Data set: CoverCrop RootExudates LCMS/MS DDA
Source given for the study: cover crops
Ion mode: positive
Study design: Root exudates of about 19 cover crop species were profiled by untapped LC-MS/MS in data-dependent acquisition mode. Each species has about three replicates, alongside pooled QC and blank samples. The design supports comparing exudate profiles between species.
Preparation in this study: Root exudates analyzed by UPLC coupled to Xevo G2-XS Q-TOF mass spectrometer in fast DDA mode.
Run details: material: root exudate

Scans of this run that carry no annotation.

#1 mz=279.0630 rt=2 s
- 201.0472 Th / 999
- 202.0540 Th / 105
- 173.0506 Th / 32
- 202.0421 Th / 26

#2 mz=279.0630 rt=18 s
- 201.0455 Th / 999
- 201.0547 Th / 311
- 202.0515 Th / 116
- 173.0529 Th / 31
- 171.0392 Th / 18
- 183.0414 Th / 14

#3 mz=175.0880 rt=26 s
- 138.9517 Th / 999
- 139.9534 Th / 170
- 120.9377 Th / 148
- 116.9775 Th / 145
- 70.0676 Th / 130
- 101.0408 Th / 130
- 92.9057 Th / 126
- 89.9436 Th / 71
- 115.0934 Th / 69
- 92.8987 Th / 66
- 70.0326 Th / 64
- 119.9862 Th / 62
- 72.9897 Th / 52
- 113.0722 Th / 49

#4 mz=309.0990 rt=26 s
- 250.9041 Th / 999
- 209.8723 Th / 948
- 209.8856 Th / 198
- 210.8803 Th / 177
- 208.0599 Th / 156
- 227.8840 Th / 133
- 238.0721 Th / 133
- 130.0479 Th / 131
- 210.0688 Th / 112
- 254.9211 Th / 104
- 111.0404 Th / 95
- 106.0720 Th / 82
- 210.8950 Th / 78
- 146.0642 Th / 70

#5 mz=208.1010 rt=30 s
- 84.9598 Th / 999
- 84.9686 Th / 162
- 104.9608 Th / 131
- 149.0536 Th / 119
- 120.9596 Th / 86
- 150.0281 Th / 83
- 81.0303 Th / 80
- 103.0550 Th / 77
- 107.0489 Th / 71
- 135.0449 Th / 71
- 131.9306 Th / 65
- 138.9623 Th / 62
- 120.9511 Th / 59
- 122.9718 Th / 59

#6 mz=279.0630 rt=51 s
- 201.0470 Th / 999
- 202.0481 Th / 46
- 202.0584 Th / 24
- 173.0520 Th / 24
- 173.0602 Th / 12
- 169.1252 Th / 11
- 133.9314 Th / 11
- 202.8823 Th / 11

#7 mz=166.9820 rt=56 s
- 84.9610 Th / 999
- 84.9568 Th / 548
- 121.0302 Th / 141
- 77.0323 Th / 95
- 97.9698 Th / 76
- 77.0475 Th / 71
- 120.0820 Th / 65
- 89.1231 Th / 62
- 133.0111 Th / 54

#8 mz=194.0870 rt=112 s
- 135.0419 Th / 999
- 107.0492 Th / 512
- 107.0555 Th / 338
- 111.9586 Th / 98
- 98.0968 Th / 80
- 63.9444 Th / 62
- 107.1002 Th / 60
- 136.0530 Th / 60
- 108.0503 Th / 54

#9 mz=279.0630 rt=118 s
- 201.0472 Th / 999
- 202.0515 Th / 105
- 173.0521 Th / 30
- 168.8921 Th / 12
- 183.0326 Th / 11
- 171.0288 Th / 10

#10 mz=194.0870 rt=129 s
- 135.0437 Th / 999
- 107.0499 Th / 843
- 107.0592 Th / 464
- 135.0527 Th / 348
- 136.0487 Th / 156
- 79.0577 Th / 83
- 106.9587 Th / 81
- 111.9479 Th / 78
- 58.0665 Th / 50
- 70.9793 Th / 50
- 135.0973 Th / 47

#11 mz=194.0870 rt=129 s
- 135.0440 Th / 999
- 107.0511 Th / 673
- 107.0440 Th / 170
- 115.0586 Th / 110
- 108.0597 Th / 70
- 79.0535 Th / 67
- 108.0535 Th / 58
- 165.9781 Th / 58
- 136.0447 Th / 55
- 65.9931 Th / 52
- 70.9437 Th / 52
- 70.9816 Th / 52
- 106.9543 Th / 52

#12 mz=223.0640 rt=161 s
- 97.9677 Th / 999
- 137.9648 Th / 265
- 96.9363 Th / 259
- 141.9368 Th / 140
- 116.0658 Th / 131
- 113.9395 Th / 83
- 207.0253 Th / 80
- 199.9300 Th / 77
- 133.9897 Th / 75
- 177.1087 Th / 75
- 107.0845 Th / 72
- 120.9510 Th / 66
- 140.9547 Th / 66
- 96.9644 Th / 63

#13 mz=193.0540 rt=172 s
- 135.0450 Th / 999
- 107.0495 Th / 588
- 107.0551 Th / 518
- 93.9903 Th / 134
- 134.9927 Th / 98
- 137.0710 Th / 95
- 77.0435 Th / 82
- 72.9931 Th / 76
- 124.0482 Th / 74
- 68.0201 Th / 68
- 95.9889 Th / 60
- 109.0072 Th / 60
- 68.0151 Th / 52
- 79.0553 Th / 52

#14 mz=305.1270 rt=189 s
- 213.0085 Th / 999
- 173.8825 Th / 734
- 129.9887 Th / 687
- 127.9649 Th / 390
- 136.9262 Th / 390
- 185.9068 Th / 390
- 91.9752 Th / 344
- 129.8824 Th / 312
- 133.9002 Th / 312
- 228.9179 Th / 312
- 257.1237 Th / 297
- 119.9176 Th / 281
- 149.0258 Th / 281
- 299.3234 Th / 281

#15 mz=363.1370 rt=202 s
- 305.1552 Th / 999
- 306.1796 Th / 337
- 305.1707 Th / 329
- 183.0364 Th / 181
- 241.7696 Th / 168
- 306.1378 Th / 168
- 234.8744 Th / 162
- 243.9561 Th / 155
- 255.0806 Th / 149
- 107.9603 Th / 136
- 210.8964 Th / 136
- 173.8905 Th / 129
- 346.1704 Th / 123
- 241.8642 Th / 116

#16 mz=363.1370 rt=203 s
- 305.1500 Th / 999
- 234.8517 Th / 730
- 306.1542 Th / 533
- 276.9192 Th / 505
- 306.1743 Th / 421
- 234.0647 Th / 351
- 280.9618 Th / 323
- 162.1197 Th / 281
- 322.1914 Th / 281
- 305.1725 Th / 271
- 262.8639 Th / 267
- 230.8888 Th / 253
- 345.1649 Th / 253

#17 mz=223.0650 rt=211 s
- 97.9708 Th / 999
- 96.9436 Th / 408
- 137.9680 Th / 345
- 109.9873 Th / 295
- 147.0886 Th / 295
- 140.9664 Th / 179
- 120.9799 Th / 146
- 93.9816 Th / 137
- 137.9592 Th / 134
- 122.9821 Th / 123
- 94.9771 Th / 117
- 163.1013 Th / 108
- 142.9050 Th / 91
- 173.8707 Th / 70

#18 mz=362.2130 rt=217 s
- 62.0631 Th / 999
- 262.8610 Th / 999
- 326.9841 Th / 927
- 302.9620 Th / 856
- 190.8992 Th / 713
- 268.0557 Th / 713
- 233.9727 Th / 678
- 229.9943 Th / 642
- 274.9129 Th / 642

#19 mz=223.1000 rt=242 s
- 97.9677 Th / 999
- 137.9711 Th / 349
- 122.9770 Th / 194
- 122.9521 Th / 128
- 106.0565 Th / 110
- 96.9412 Th / 80
- 137.9613 Th / 80
- 205.1270 Th / 74
- 99.9278 Th / 71
- 173.0262 Th / 68
- 96.9679 Th / 65
- 136.9896 Th / 65
- 140.9662 Th / 62
- 81.0686 Th / 60

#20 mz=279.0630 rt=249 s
- 201.0471 Th / 999
- 202.0523 Th / 127
- 173.0678 Th / 10

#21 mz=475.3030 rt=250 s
- 282.9018 Th / 999
- 384.6682 Th / 806
- 355.9464 Th / 769
- 236.9574 Th / 691
- 255.0098 Th / 691
- 286.0995 Th / 691
- 326.8719 Th / 691
- 394.4851 Th / 691
- 412.9835 Th / 691

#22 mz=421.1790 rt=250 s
- 350.9645 Th / 999
- 245.9968 Th / 680
- 97.0016 Th / 583
- 277.0456 Th / 541
- 362.8331 Th / 458
- 199.0477 Th / 389
- 202.9669 Th / 375
- 289.0440 Th / 375
- 181.0711 Th / 361
- 143.0166 Th / 333
- 67.0551 Th / 319
- 213.9388 Th / 319
- 276.0643 Th / 291
- 339.9279 Th / 291

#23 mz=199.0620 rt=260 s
- 116.9781 Th / 999
- 89.9463 Th / 492
- 96.9602 Th / 429
- 117.9337 Th / 246
- 72.9912 Th / 140
- 112.9601 Th / 126
- 140.9674 Th / 115
- 55.9324 Th / 112
- 79.0025 Th / 89
- 113.9664 Th / 75
- 72.9398 Th / 73
- 118.0474 Th / 73
- 149.9634 Th / 67
- 60.9834 Th / 59

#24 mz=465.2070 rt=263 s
- 210.0366 Th / 999
- 319.1505 Th / 799
- 191.1101 Th / 599
- 148.0043 Th / 579
- 325.6861 Th / 539
- 144.9692 Th / 479
- 292.7896 Th / 479
- 309.9906 Th / 479
- 234.0031 Th / 459
- 331.9456 Th / 459
- 384.2364 Th / 459
- 259.8166 Th / 419
- 387.8657 Th / 399
- 327.1617 Th / 379

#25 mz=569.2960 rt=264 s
- 351.0278 Th / 999
- 482.8671 Th / 878
- 525.1472 Th / 726
- 326.9634 Th / 666
- 316.8296 Th / 635
- 360.7928 Th / 605
- 382.0098 Th / 605
- 564.7946 Th / 605
- 420.2192 Th / 545

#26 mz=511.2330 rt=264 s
- 422.9337 Th / 999
- 352.6700 Th / 458
- 324.8764 Th / 426
- 226.0352 Th / 385
- 308.9809 Th / 354
- 218.0363 Th / 281
- 381.8300 Th / 281
- 435.1493 Th / 239
- 82.9501 Th / 229
- 373.7519 Th / 219
- 276.9364 Th / 208
- 280.9360 Th / 208
- 243.0898 Th / 187
- 412.9033 Th / 187

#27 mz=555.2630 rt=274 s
- 375.0959 Th / 999
- 405.1523 Th / 894
- 408.7301 Th / 789
- 431.9330 Th / 736
- 204.9574 Th / 710
- 503.9739 Th / 605
- 203.0444 Th / 526
- 431.7460 Th / 500
- 183.0335 Th / 473

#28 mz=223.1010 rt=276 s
- 97.9726 Th / 999
- 96.9461 Th / 193
- 100.9332 Th / 153
- 97.9616 Th / 144
- 93.9764 Th / 140
- 122.9438 Th / 106
- 137.9729 Th / 86
- 92.9704 Th / 82
- 105.0757 Th / 77
- 96.9356 Th / 67
- 165.1049 Th / 64
- 94.9413 Th / 62
- 157.0147 Th / 55
- 55.0546 Th / 53

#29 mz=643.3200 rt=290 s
- 643.3172 Th / 999
- 556.7127 Th / 361
- 394.2020 Th / 289
- 560.8549 Th / 289
- 426.0299 Th / 281
- 555.9766 Th / 216
- 369.0014 Th / 208
- 396.9670 Th / 208
- 420.0522 Th / 200
- 523.9070 Th / 184
- 301.0204 Th / 160
- 368.1148 Th / 152
- 360.9285 Th / 144
- 394.6509 Th / 144

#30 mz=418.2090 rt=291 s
- 140.0681 Th / 999
- 376.2101 Th / 901
- 360.8722 Th / 685
- 209.1130 Th / 646
- 368.1581 Th / 646
- 336.9550 Th / 587
- 337.1965 Th / 529
- 256.9817 Th / 509
- 276.0485 Th / 509
- 260.0629 Th / 431
- 303.1693 Th / 431
- 282.9754 Th / 372
- 234.0440 Th / 353
- 295.0560 Th / 353

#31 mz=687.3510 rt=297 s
- 687.3573 Th / 999
- 509.2279 Th / 150
- 669.0746 Th / 117
- 642.0278 Th / 102
- 511.8314 Th / 99
- 327.9546 Th / 87
- 545.7317 Th / 84
- 457.1909 Th / 66
- 572.7595 Th / 63
- 642.1746 Th / 63
- 476.8242 Th / 60
- 659.7559 Th / 60
- 254.9861 Th / 57
- 213.1320 Th / 54

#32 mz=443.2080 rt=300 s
- 231.0619 Th / 999
- 191.1073 Th / 862
- 258.9096 Th / 862
- 86.0360 Th / 842
- 86.0433 Th / 803
- 402.2146 Th / 784
- 401.2074 Th / 744
- 173.1067 Th / 725
- 259.1342 Th / 705
- 184.8376 Th / 470
- 298.9908 Th / 451
- 107.0412 Th / 411
- 164.9181 Th / 411
- 212.1363 Th / 392

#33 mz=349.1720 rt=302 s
- 331.1850 Th / 999
- 234.9195 Th / 731
- 285.0894 Th / 473
- 332.1879 Th / 409
- 177.9730 Th / 290
- 332.2322 Th / 290
- 323.8019 Th / 258
- 278.1491 Th / 247
- 222.0131 Th / 237
- 137.0466 Th / 215
- 99.0494 Th / 204
- 99.8649 Th / 194
- 250.9812 Th / 194
- 265.9437 Th / 194

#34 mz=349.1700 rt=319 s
- 332.1986 Th / 999
- 211.7664 Th / 889
- 331.1906 Th / 525
- 335.2267 Th / 463
- 226.8934 Th / 451
- 180.1404 Th / 414
- 207.0072 Th / 378
- 207.0657 Th / 365
- 235.1312 Th / 317
- 308.9295 Th / 317
- 268.9177 Th / 292
- 277.0888 Th / 292
- 293.1765 Th / 292
- 193.0781 Th / 280

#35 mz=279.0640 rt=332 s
- 201.0470 Th / 999
- 202.0487 Th / 113
- 173.0524 Th / 42
- 202.0601 Th / 27
- 171.0339 Th / 21
- 82.9836 Th / 11

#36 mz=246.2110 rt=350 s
- 106.0862 Th / 999
- 88.0758 Th / 921
- 124.0852 Th / 755
- 228.2291 Th / 703
- 102.0906 Th / 628
- 228.2444 Th / 545
- 148.0932 Th / 432
- 70.0632 Th / 428
- 124.0950 Th / 402
- 229.2301 Th / 322
- 117.0484 Th / 218
- 102.0961 Th / 216
- 141.9302 Th / 205
- 202.2194 Th / 201

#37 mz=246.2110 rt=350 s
- 88.0752 Th / 999
- 106.0871 Th / 713
- 228.2260 Th / 572
- 102.0890 Th / 473
- 202.2202 Th / 382
- 228.2367 Th / 373
- 70.0657 Th / 367
- 102.0979 Th / 302
- 124.0848 Th / 234
- 229.2408 Th / 180
- 119.0544 Th / 117
- 85.1052 Th / 108
- 89.0818 Th / 95
- 184.2105 Th / 62

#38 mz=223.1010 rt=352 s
- 97.9683 Th / 999
- 97.9755 Th / 391
- 96.9448 Th / 310
- 99.9454 Th / 193
- 137.9675 Th / 159
- 141.9615 Th / 123
- 117.0674 Th / 120
- 100.9338 Th / 117
- 96.9363 Th / 97
- 89.0477 Th / 94
- 140.9683 Th / 89
- 92.9700 Th / 81
- 162.0526 Th / 70
- 181.1127 Th / 68

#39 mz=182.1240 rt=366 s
- 114.0889 Th / 999
- 114.0956 Th / 857
- 97.9689 Th / 636
- 96.0800 Th / 319
- 100.9583 Th / 153
- 97.0695 Th / 105
- 69.0688 Th / 98
- 100.9336 Th / 96
- 84.9481 Th / 80
- 99.9635 Th / 80
- 137.1068 Th / 80
- 79.0543 Th / 77
- 167.0807 Th / 63
- 180.0811 Th / 56

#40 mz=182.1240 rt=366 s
- 114.0927 Th / 999
- 97.9692 Th / 149
- 79.0554 Th / 114
- 96.0868 Th / 66
- 77.0429 Th / 64
- 97.0655 Th / 52
- 96.0789 Th / 51
- 56.9426 Th / 46
- 100.9723 Th / 44
- 100.9308 Th / 34
- 59.9326 Th / 32
- 114.0334 Th / 29
- 56.9470 Th / 29
- 95.0905 Th / 26

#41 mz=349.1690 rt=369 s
- 331.2138 Th / 999
- 267.1035 Th / 884
- 276.1545 Th / 737
- 306.1868 Th / 475
- 267.0244 Th / 377
- 220.8825 Th / 344
- 249.1283 Th / 344
- 267.1228 Th / 344
- 331.0914 Th / 344
- 331.1906 Th / 344
- 133.9813 Th / 311
- 256.8188 Th / 311
- 114.0641 Th / 295
- 204.9773 Th / 295

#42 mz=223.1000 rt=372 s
- 97.9701 Th / 999
- 100.9340 Th / 176
- 96.9430 Th / 147
- 141.9608 Th / 138
- 93.9806 Th / 119
- 131.0209 Th / 119
- 99.9321 Th / 109
- 124.0471 Th / 100
- 182.0618 Th / 84
- 56.9411 Th / 81
- 122.9566 Th / 76
- 97.9481 Th / 74
- 79.0601 Th / 71
- 96.9348 Th / 71

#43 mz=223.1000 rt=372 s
- 97.9690 Th / 999
- 93.0231 Th / 178
- 97.9506 Th / 168
- 140.9679 Th / 155
- 183.0444 Th / 110
- 96.9784 Th / 106
- 123.0735 Th / 103
- 120.9530 Th / 92
- 97.9448 Th / 89
- 208.0420 Th / 82
- 141.9606 Th / 77
- 93.9723 Th / 71
- 137.9700 Th / 71
- 100.9282 Th / 66

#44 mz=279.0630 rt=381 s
- 201.0470 Th / 999
- 202.0511 Th / 111
- 173.0507 Th / 30

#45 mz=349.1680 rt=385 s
- 249.1472 Th / 999
- 249.0900 Th / 719
- 277.1307 Th / 699
- 291.1632 Th / 565
- 249.1584 Th / 559
- 139.0169 Th / 539
- 249.1159 Th / 539
- 333.2224 Th / 539
- 235.1311 Th / 500
- 125.0237 Th / 480
- 267.0720 Th / 480
- 304.2025 Th / 440
- 193.0870 Th / 420
- 207.1041 Th / 420

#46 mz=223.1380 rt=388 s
- 97.9684 Th / 999
- 97.9767 Th / 406
- 92.9715 Th / 219
- 96.9454 Th / 195
- 97.9477 Th / 162
- 140.9871 Th / 135
- 114.9445 Th / 116
- 122.9463 Th / 105
- 96.9333 Th / 103
- 123.0748 Th / 97
- 126.0854 Th / 89
- 109.0276 Th / 84
- 113.0072 Th / 78
- 112.9672 Th / 70

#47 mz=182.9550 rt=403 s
- 97.9722 Th / 999
- 100.9591 Th / 199
- 101.9802 Th / 139
- 98.9652 Th / 127
- 100.9517 Th / 118
- 99.9612 Th / 92
- 56.9451 Th / 64
- 100.9293 Th / 55
- 55.9323 Th / 52
- 137.0973 Th / 52

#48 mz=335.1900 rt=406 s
- 317.2048 Th / 999
- 317.2148 Th / 769
- 209.1000 Th / 546
- 253.1287 Th / 427
- 253.1098 Th / 395
- 236.1518 Th / 311
- 308.2010 Th / 296
- 179.0629 Th / 273
- 294.8324 Th / 250
- 132.0182 Th / 228
- 227.0788 Th / 220
- 253.8877 Th / 220
- 107.0841 Th / 197
- 207.1368 Th / 175

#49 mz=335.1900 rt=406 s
- 317.2069 Th / 999
- 253.1111 Th / 650
- 232.9733 Th / 597
- 254.1222 Th / 398
- 171.0007 Th / 335
- 247.1732 Th / 325
- 219.1382 Th / 304
- 235.1414 Th / 304
- 318.2102 Th / 304
- 209.0829 Th / 251
- 263.1619 Th / 231
- 96.9724 Th / 220
- 239.9662 Th / 220
- 277.1719 Th / 209

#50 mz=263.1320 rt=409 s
- 207.0309 Th / 999
- 207.0441 Th / 973
- 191.0048 Th / 122
- 204.0799 Th / 90
- 219.1758 Th / 71
- 123.0199 Th / 68
- 202.9958 Th / 68
- 151.0138 Th / 62
- 249.1247 Th / 54
- 165.0405 Th / 52
- 88.0391 Th / 49
- 121.0660 Th / 49
- 149.1323 Th / 49
- 190.9938 Th / 49

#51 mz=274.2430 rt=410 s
- 88.0790 Th / 999
- 106.0957 Th / 906
- 121.0700 Th / 786
- 88.0847 Th / 719
- 149.9199 Th / 373
- 102.0917 Th / 340
- 136.9779 Th / 333
- 215.0856 Th / 306
- 133.0999 Th / 293
- 84.9601 Th / 266
- 256.2664 Th / 266
- 105.0717 Th / 253
- 174.0496 Th / 253
- 175.0227 Th / 253

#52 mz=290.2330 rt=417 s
- 242.2468 Th / 999
- 209.0585 Th / 180
- 187.0650 Th / 127
- 118.0804 Th / 115
- 140.0691 Th / 111
- 88.0797 Th / 109
- 243.2547 Th / 82
- 228.2435 Th / 80
- 60.0450 Th / 74
- 148.0889 Th / 74
- 81.0257 Th / 71
- 135.0799 Th / 65
- 91.0542 Th / 59
- 194.9116 Th / 59

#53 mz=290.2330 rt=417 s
- 242.2478 Th / 999
- 243.2524 Th / 175
- 88.0782 Th / 174
- 122.0801 Th / 73
- 167.0391 Th / 73
- 272.1553 Th / 57
- 188.9087 Th / 33
- 202.0470 Th / 31
- 243.9916 Th / 28
- 273.1821 Th / 28
- 104.0691 Th / 27
- 173.0265 Th / 27
- 209.0837 Th / 27
- 228.2339 Th / 26

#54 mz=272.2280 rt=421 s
- 254.2511 Th / 999
- 100.0779 Th / 391
- 100.0730 Th / 210
- 86.0628 Th / 94
- 86.0576 Th / 70
- 255.2471 Th / 50
- 212.2493 Th / 46
- 255.2734 Th / 45
- 118.0941 Th / 41
- 96.9409 Th / 37
- 158.9767 Th / 34
- 255.2600 Th / 32
- 70.0676 Th / 28
- 237.1900 Th / 26

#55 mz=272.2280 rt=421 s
- 254.2492 Th / 999
- 100.0755 Th / 349
- 255.2545 Th / 251
- 86.0569 Th / 102
- 86.0717 Th / 70
- 213.2429 Th / 55
- 104.0662 Th / 54
- 93.9777 Th / 43
- 71.0827 Th / 34
- 96.0773 Th / 34
- 86.0606 Th / 32
- 256.2637 Th / 31
- 137.8866 Th / 29
- 141.9249 Th / 27

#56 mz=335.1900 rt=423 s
- 253.1120 Th / 999
- 277.1775 Th / 747
- 317.2189 Th / 467
- 212.9099 Th / 420
- 232.0743 Th / 411
- 170.0068 Th / 386
- 263.1671 Th / 378
- 307.2310 Th / 327
- 235.1369 Th / 311
- 208.1721 Th / 285
- 235.0408 Th / 285
- 176.0262 Th / 235
- 257.1888 Th / 201
- 233.1534 Th / 193

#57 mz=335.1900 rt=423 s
- 317.2231 Th / 999
- 320.1664 Th / 714
- 91.0528 Th / 571
- 249.1509 Th / 543
- 188.9689 Th / 485
- 254.1402 Th / 443
- 249.1923 Th / 428
- 153.0228 Th / 414
- 295.1866 Th / 386
- 180.0742 Th / 371
- 277.1926 Th / 371
- 207.1538 Th / 357
- 278.1640 Th / 343
- 277.1755 Th / 328

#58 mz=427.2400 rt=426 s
- 340.9624 Th / 999
- 166.9369 Th / 305
- 350.2797 Th / 274
- 240.9658 Th / 248
- 147.1028 Th / 223
- 202.9887 Th / 159
- 209.0522 Th / 146
- 357.2513 Th / 134
- 276.0992 Th / 127
- 297.1293 Th / 127
- 364.2453 Th / 127
- 258.0135 Th / 121
- 322.9417 Th / 121
- 231.0381 Th / 115

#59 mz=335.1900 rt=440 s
- 237.2348 Th / 999
- 253.0851 Th / 923
- 254.1527 Th / 860
- 253.1264 Th / 518
- 278.1870 Th / 518
- 317.2043 Th / 518
- 212.0504 Th / 506
- 253.1149 Th / 493
- 193.1053 Th / 430
- 277.1882 Th / 417
- 249.1305 Th / 405
- 123.0161 Th / 341
- 290.1546 Th / 341
- 177.0950 Th / 329

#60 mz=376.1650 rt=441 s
- 215.0906 Th / 999
- 264.0752 Th / 150
- 216.0960 Th / 121
- 264.0649 Th / 109
- 216.1069 Th / 106
- 214.0870 Th / 98
- 304.1250 Th / 92
- 155.0511 Th / 70
- 373.0621 Th / 68
- 290.9066 Th / 61
- 264.0847 Th / 61
- 259.1216 Th / 57
- 273.9138 Th / 51
- 186.9016 Th / 49

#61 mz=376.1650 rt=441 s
- 215.0923 Th / 999
- 214.0844 Th / 105
- 264.0645 Th / 92
- 216.0965 Th / 66
- 241.0815 Th / 58
- 216.1074 Th / 44
- 263.1218 Th / 37
- 95.0895 Th / 30
- 199.0360 Th / 30
- 222.0380 Th / 30
- 295.1582 Th / 30
- 263.0532 Th / 29
- 361.1030 Th / 28
- 135.1199 Th / 25

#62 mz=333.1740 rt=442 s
- 261.2668 Th / 999
- 135.0794 Th / 462
- 264.1305 Th / 402
- 179.0148 Th / 358
- 211.0372 Th / 313
- 211.0966 Th / 313
- 243.0399 Th / 313
- 261.1353 Th / 313
- 287.1804 Th / 313
- 291.1594 Th / 313
- 300.1251 Th / 313
- 163.0945 Th / 298

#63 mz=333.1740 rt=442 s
- 251.1564 Th / 999
- 109.1029 Th / 500
- 189.1204 Th / 485
- 195.0770 Th / 414
- 275.1605 Th / 414
- 183.0505 Th / 400
- 182.0064 Th / 371
- 107.0795 Th / 357
- 272.1072 Th / 357
- 177.0633 Th / 342
- 175.1252 Th / 285
- 328.0433 Th / 271
- 142.9922 Th / 257
- 211.1392 Th / 257

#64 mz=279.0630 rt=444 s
- 201.0473 Th / 999
- 202.0538 Th / 103
- 173.0525 Th / 26
- 127.0671 Th / 12

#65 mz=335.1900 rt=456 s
- 253.1200 Th / 999
- 277.1763 Th / 870
- 189.1221 Th / 858
- 147.0512 Th / 658
- 153.0477 Th / 479
- 317.2134 Th / 401
- 200.0773 Th / 335
- 249.8731 Th / 301
- 202.1311 Th / 290
- 254.1510 Th / 268
- 253.0912 Th / 256
- 254.0850 Th / 256
- 140.0738 Th / 234
- 212.8422 Th / 234

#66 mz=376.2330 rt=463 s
- 302.1885 Th / 999
- 293.1889 Th / 738
- 209.1283 Th / 302
- 303.1950 Th / 237
- 292.2133 Th / 191
- 219.1404 Th / 122
- 210.1169 Th / 117
- 294.1946 Th / 117
- 313.1776 Th / 86
- 215.0886 Th / 82
- 174.1063 Th / 71
- 251.1383 Th / 66
- 202.0691 Th / 60
- 317.2199 Th / 60

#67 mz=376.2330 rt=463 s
- 302.1873 Th / 999
- 293.1855 Th / 288
- 209.1281 Th / 272
- 292.2018 Th / 256
- 293.1983 Th / 233
- 275.1758 Th / 122
- 303.1996 Th / 115
- 275.1984 Th / 95
- 303.1830 Th / 78
- 209.1383 Th / 66
- 215.0955 Th / 61
- 293.2175 Th / 51
- 218.1365 Th / 49
- 290.8355 Th / 48

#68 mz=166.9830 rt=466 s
- 84.9583 Th / 999
- 84.9643 Th / 815
- 96.0670 Th / 268
- 91.0535 Th / 118
- 126.0435 Th / 66
- 127.0539 Th / 66
- 85.9757 Th / 52
- 92.0515 Th / 52

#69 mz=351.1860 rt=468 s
- 249.1179 Th / 999
- 263.1646 Th / 712
- 291.1584 Th / 533
- 235.0972 Th / 426
- 250.1190 Th / 272
- 221.1212 Th / 218
- 249.1376 Th / 217
- 150.0676 Th / 213
- 264.1353 Th / 213
- 149.0610 Th / 205
- 263.1257 Th / 198
- 249.1035 Th / 171
- 249.1495 Th / 171
- 277.1351 Th / 169

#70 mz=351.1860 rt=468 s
- 249.1111 Th / 999
- 263.1610 Th / 591
- 333.2046 Th / 585
- 93.0336 Th / 341
- 263.1246 Th / 313
- 249.1335 Th / 283
- 249.1022 Th / 282
- 291.1649 Th / 250
- 223.0942 Th / 188
- 249.1502 Th / 188
- 192.1127 Th / 185
- 205.0851 Th / 182
- 241.0863 Th / 175
- 149.0570 Th / 162

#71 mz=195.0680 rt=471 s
- 121.0279 Th / 999
- 95.0490 Th / 550
- 95.0564 Th / 494
- 77.0372 Th / 304
- 93.0317 Th / 209
- 129.0790 Th / 209
- 95.0439 Th / 175
- 92.9677 Th / 113
- 133.0434 Th / 97
- 149.0639 Th / 97
- 72.9345 Th / 90
- 77.0414 Th / 90
- 108.0914 Th / 83
- 113.9624 Th / 78

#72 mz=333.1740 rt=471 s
- 209.0334 Th / 999
- 137.0299 Th / 850
- 286.1676 Th / 567
- 193.0778 Th / 537
- 138.9783 Th / 462
- 319.3109 Th / 358
- 250.8336 Th / 343
- 182.0817 Th / 313
- 166.9758 Th / 283
- 231.0655 Th / 283
- 121.1053 Th / 268
- 154.9805 Th / 268
- 212.0383 Th / 268
- 219.0974 Th / 268

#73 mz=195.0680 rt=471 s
- 95.0501 Th / 999
- 121.0304 Th / 995
- 77.0375 Th / 382
- 77.0435 Th / 165
- 121.0406 Th / 165
- 149.0610 Th / 125
- 149.0675 Th / 97
- 92.9686 Th / 94
- 139.0423 Th / 91
- 71.9432 Th / 88
- 122.0340 Th / 84
- 122.1117 Th / 69
- 178.1378 Th / 69
- 65.0413 Th / 62

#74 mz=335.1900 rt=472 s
- 335.1901 Th / 999
- 161.1107 Th / 746
- 317.2086 Th / 716
- 277.1618 Th / 641
- 277.1809 Th / 626
- 219.0205 Th / 596
- 253.1112 Th / 582
- 230.1467 Th / 552
- 192.9589 Th / 343
- 209.9975 Th / 343
- 253.0791 Th / 328
- 277.0837 Th / 328
- 246.0584 Th / 313
- 259.1535 Th / 313

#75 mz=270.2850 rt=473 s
- 105.0697 Th / 999
- 144.1839 Th / 771
- 111.0441 Th / 768
- 155.0366 Th / 519
- 93.0677 Th / 500
- 188.9241 Th / 500
- 144.1770 Th / 496
- 234.1346 Th / 461
- 167.0842 Th / 442
- 57.0669 Th / 403
- 144.1708 Th / 403
- 148.1129 Th / 384
- 193.0814 Th / 384
- 246.9714 Th / 384

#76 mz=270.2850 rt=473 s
- 81.0706 Th / 999
- 183.0244 Th / 755
- 225.0956 Th / 755
- 144.1808 Th / 732
- 120.9999 Th / 710
- 133.1060 Th / 622
- 71.0477 Th / 577
- 127.0781 Th / 533
- 130.9867 Th / 533
- 165.0337 Th / 488
- 243.0260 Th / 444
- 70.0671 Th / 422
- 100.9933 Th / 422
- 122.1055 Th / 422

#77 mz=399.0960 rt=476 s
- 213.0582 Th / 999
- 214.0628 Th / 185
- 297.2200 Th / 105
- 255.0623 Th / 58
- 359.2226 Th / 56
- 209.1090 Th / 48
- 231.0795 Th / 48
- 294.1443 Th / 46
- 167.0498 Th / 42
- 171.0364 Th / 42
- 151.0430 Th / 40
- 223.0929 Th / 40
- 83.0113 Th / 38
- 150.0669 Th / 36

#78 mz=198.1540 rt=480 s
- 86.0584 Th / 999
- 86.0646 Th / 796
- 116.9825 Th / 646
- 87.0621 Th / 304
- 128.1069 Th / 236
- 72.9860 Th / 204
- 116.9740 Th / 128
- 141.0732 Th / 122
- 152.0633 Th / 122
- 87.0584 Th / 120
- 120.9559 Th / 93
- 114.0933 Th / 86
- 74.9314 Th / 75
- 57.0684 Th / 72

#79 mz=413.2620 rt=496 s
- 275.0719 Th / 999
- 108.0910 Th / 640
- 231.1064 Th / 437
- 234.0748 Th / 375
- 261.0520 Th / 375
- 248.0029 Th / 359
- 354.1416 Th / 359
- 90.9769 Th / 328
- 160.9814 Th / 297
- 233.0195 Th / 297
- 259.0139 Th / 297
- 221.1127 Th / 281
- 249.1802 Th / 281
- 269.1364 Th / 281

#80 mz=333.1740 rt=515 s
- 241.2718 Th / 999
- 247.1594 Th / 471
- 204.0935 Th / 453
- 239.0954 Th / 453
- 251.1295 Th / 415
- 163.1268 Th / 377
- 189.1262 Th / 377
- 293.1519 Th / 377
- 315.2993 Th / 377
- 147.0806 Th / 339
- 189.0197 Th / 339
- 204.8913 Th / 339
- 250.9982 Th / 339

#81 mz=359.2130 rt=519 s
- 237.1216 Th / 999
- 155.0940 Th / 996
- 220.8581 Th / 815
- 269.1162 Th / 785
- 98.9857 Th / 724
- 313.0190 Th / 724
- 239.1651 Th / 694
- 279.2037 Th / 664
- 235.1374 Th / 634
- 319.2133 Th / 604
- 237.1107 Th / 543
- 282.0764 Th / 543
- 332.2751 Th / 543

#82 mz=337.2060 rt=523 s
- 235.1313 Th / 999
- 263.1667 Th / 567
- 277.1768 Th / 312
- 235.1679 Th / 263
- 221.1219 Th / 221
- 291.1995 Th / 151
- 135.0801 Th / 141
- 221.0215 Th / 129
- 221.1618 Th / 120
- 207.1314 Th / 117
- 137.0552 Th / 115
- 191.1179 Th / 111
- 205.1154 Th / 107
- 236.1302 Th / 107

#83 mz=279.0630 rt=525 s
- 201.0473 Th / 999
- 202.0538 Th / 100
- 173.0549 Th / 34
- 202.0414 Th / 24
- 183.0441 Th / 16

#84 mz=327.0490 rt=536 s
- 215.0247 Th / 999
- 251.0476 Th / 545
- 152.0632 Th / 482
- 233.0381 Th / 329
- 153.0726 Th / 327
- 251.0565 Th / 217
- 233.0274 Th / 171
- 153.0641 Th / 145
- 216.0313 Th / 121
- 228.0898 Th / 110
- 113.0539 Th / 104
- 213.0575 Th / 86
- 161.0285 Th / 80
- 160.9004 Th / 75

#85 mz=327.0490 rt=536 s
- 215.0281 Th / 999
- 153.0685 Th / 641
- 233.0415 Th / 491
- 153.0765 Th / 371
- 171.0819 Th / 254
- 152.0580 Th / 214
- 251.0458 Th / 212
- 228.1009 Th / 182
- 171.0907 Th / 177
- 144.0965 Th / 174
- 151.0511 Th / 163
- 229.0969 Th / 134
- 234.0328 Th / 107
- 151.0607 Th / 104

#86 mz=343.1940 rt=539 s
- 343.1968 Th / 999
- 89.0616 Th / 665
- 145.0344 Th / 584
- 119.0856 Th / 470
- 147.0024 Th / 438
- 149.0244 Th / 438
- 270.1693 Th / 406
- 302.0645 Th / 373
- 104.0552 Th / 357
- 300.2468 Th / 357
- 259.0607 Th / 341
- 151.1466 Th / 324
- 284.9843 Th / 324
- 119.0127 Th / 292

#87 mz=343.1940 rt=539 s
- 302.2598 Th / 999
- 299.2314 Th / 622
- 79.0553 Th / 540
- 82.0737 Th / 508
- 221.0774 Th / 508
- 287.2103 Th / 475
- 143.0187 Th / 393
- 303.2552 Th / 328
- 302.1748 Th / 311
- 69.0709 Th / 295
- 336.7854 Th / 295

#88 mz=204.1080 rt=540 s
- 188.1076 Th / 999
- 189.1143 Th / 561
- 188.1191 Th / 215
- 190.1208 Th / 169
- 174.0965 Th / 144
- 93.0677 Th / 69
- 91.0603 Th / 62
- 79.0630 Th / 49
- 147.0653 Th / 48
- 148.0674 Th / 45
- 130.0721 Th / 37
- 189.0938 Th / 37
- 83.0660 Th / 35
- 100.0365 Th / 35

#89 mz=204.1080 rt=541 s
- 189.1151 Th / 999
- 188.1074 Th / 825
- 119.0961 Th / 130
- 190.1247 Th / 128
- 147.0686 Th / 128
- 133.0698 Th / 124
- 122.9814 Th / 114
- 174.0957 Th / 110
- 162.0889 Th / 81
- 174.0865 Th / 75
- 73.0379 Th / 72
- 190.1041 Th / 72
- 120.0849 Th / 66
- 175.0938 Th / 45

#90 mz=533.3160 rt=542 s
- 98.9855 Th / 999
- 155.0456 Th / 520
- 211.1115 Th / 338
- 267.1746 Th / 109
- 212.1185 Th / 22
- 420.8160 Th / 16
- 268.1797 Th / 15
- 184.0297 Th / 14
- 339.9390 Th / 13
- 268.1701 Th / 12
- 266.1298 Th / 11

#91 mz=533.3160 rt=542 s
- 98.9847 Th / 999
- 155.0451 Th / 373
- 211.1090 Th / 248
- 267.1740 Th / 186
- 155.0549 Th / 166
- 267.1848 Th / 59
- 212.1095 Th / 38
- 158.9391 Th / 26
- 267.1537 Th / 20
- 156.0611 Th / 19
- 174.0281 Th / 15
- 447.2080 Th / 15
- 212.1241 Th / 13
- 262.9245 Th / 13
